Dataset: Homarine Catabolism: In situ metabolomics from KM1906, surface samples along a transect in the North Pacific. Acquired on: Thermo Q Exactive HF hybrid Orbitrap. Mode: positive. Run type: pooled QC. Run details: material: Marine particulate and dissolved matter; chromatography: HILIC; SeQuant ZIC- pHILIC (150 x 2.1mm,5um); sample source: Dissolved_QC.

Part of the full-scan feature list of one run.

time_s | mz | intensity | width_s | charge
1055 | 257.933 | 6.2e6 | 13 | 1
1055 | 262.888 | 1.4e6 | 16 | -
1055 | 514.859 | 3.2e5 | 10 | -
1055 | 524.770 | 1.4e5 | 12 | -
1055 | 335.910 | 1.4e5 | 16 | -
1057 | 274.959 | 4.3e5 | 14 | -
1059 | 306.852 | 1.2e5 | 20 | -
1060 | 141.984 | 1.1e5 | 260 | -
1068 | 100.076 | 2.2e5 | 7 | -
1070 | 164.971 | 1.4e5 | 259 | -
1081 | 100.076 | 2.1e5 | 10 | -
1085 | 95.050 | 1.5e5 | 284 | -
1091 | 337.899 | 4.6e5 | 12 | -
1093 | 342.855 | 1.3e5 | 13 | -
1116 | 112.062 | 2.4e5 | 3 | -
1119 | 100.076 | 2.8e5 | 53 | -
1119 | 95.050 | 2.0e5 | 78 | -
1135 | 230.917 | 1.2e5 | 189 | -
1145 | 208.935 | 1.7e5 | 150 | -
1166 | 62.983 | 2.0e5 | 111 | -
1173 | 95.050 | 1.8e5 | 7 | -
1175 | 62.983 | 2.1e5 | 12 | -
1183 | 95.050 | 2.0e5 | 8 | -
1183 | 112.062 | 1.4e5 | 3 | -
1184 | 100.076 | 2.4e5 | 54 | -
1194 | 95.050 | 1.9e5 | 10 | 1
1197 | 62.983 | 2.3e5 | 22 | -
1198 | 100.076 | 2.2e5 | 13 | -
1198 | 95.050 | 2.0e5 | 16 | -
1199 | 396.916 | 2.4e5 | 255 | -
1218 | 112.062 | 1.9e5 | 13 | -
1219 | 95.050 | 2.3e5 | 10 | -
1220 | 100.076 | 2.6e5 | 32 | -
1221 | 97.992 | 1.4e5 | 411 | -
1226 | 119.069 | 1.4e5 | 488 | -
1230 | 259.148 | 2.1e5 | 258 | -
1230 | 474.894 | 1.1e5 | 254 | -
1232 | 92.037 | 2.3e5 | 110 | -
1233 | 60.065 | 1.4e5 | 8 | -
1238 | 400.888 | 2.9e5 | 251 | -
1240 | 60.065 | 1.5e5 | 17 | -
1240 | 62.983 | 2.6e5 | 39 | -
1250 | 62.983 | 2.5e5 | 20 | -
1271 | 62.983 | 2.5e5 | 36 | -
1273 | 100.076 | 2.4e5 | 58 | -
1277 | 128.954 | 1.0e6 | 227 | -
1284 | 60.065 | 1.3e5 | 63 | -
1298 | 97.992 | 1.5e5 | 48 | -
1298 | 318.939 | 1.1e5 | 235 | -
1301 | 278.903 | 1.4e5 | 204 | -
1301 | 121.966 | 1.1e5 | 395 | -
1304 | 62.983 | 2.5e5 | 8 | -
1304 | 139.018 | 1.3e5 | 466 | -
1314 | 62.983 | 2.6e5 | 7 | -
1314 | 112.062 | 1.4e5 | 6 | -
1316 | 61.040 | 7.1e5 | 361 | -
1318 | 85.077 | 9.3e6 | 3 | -
1318 | 101.071 | 5.1e6 | 3 | -
1318 | 112.087 | 3.6e6 | 3 | -
1318 | 97.077 | 1.3e6 | 4 | -
1318 | 75.056 | 1.2e6 | 190 | -
1318 | 140.082 | 1.1e6 | 3 | -
1318 | 70.066 | 8.8e5 | 4 | -
1318 | 87.056 | 7.6e5 | 4 | -
1318 | 122.072 | 7.1e5 | 4 | -
1318 | 110.072 | 5.8e5 | 4 | -
1318 | 151.098 | 5.6e5 | 4 | -
1318 | 95.061 | 5.0e5 | 4 | -
1318 | 111.056 | 2.1e5 | 4 | -
1318 | 107.061 | 1.5e5 | 6 | -
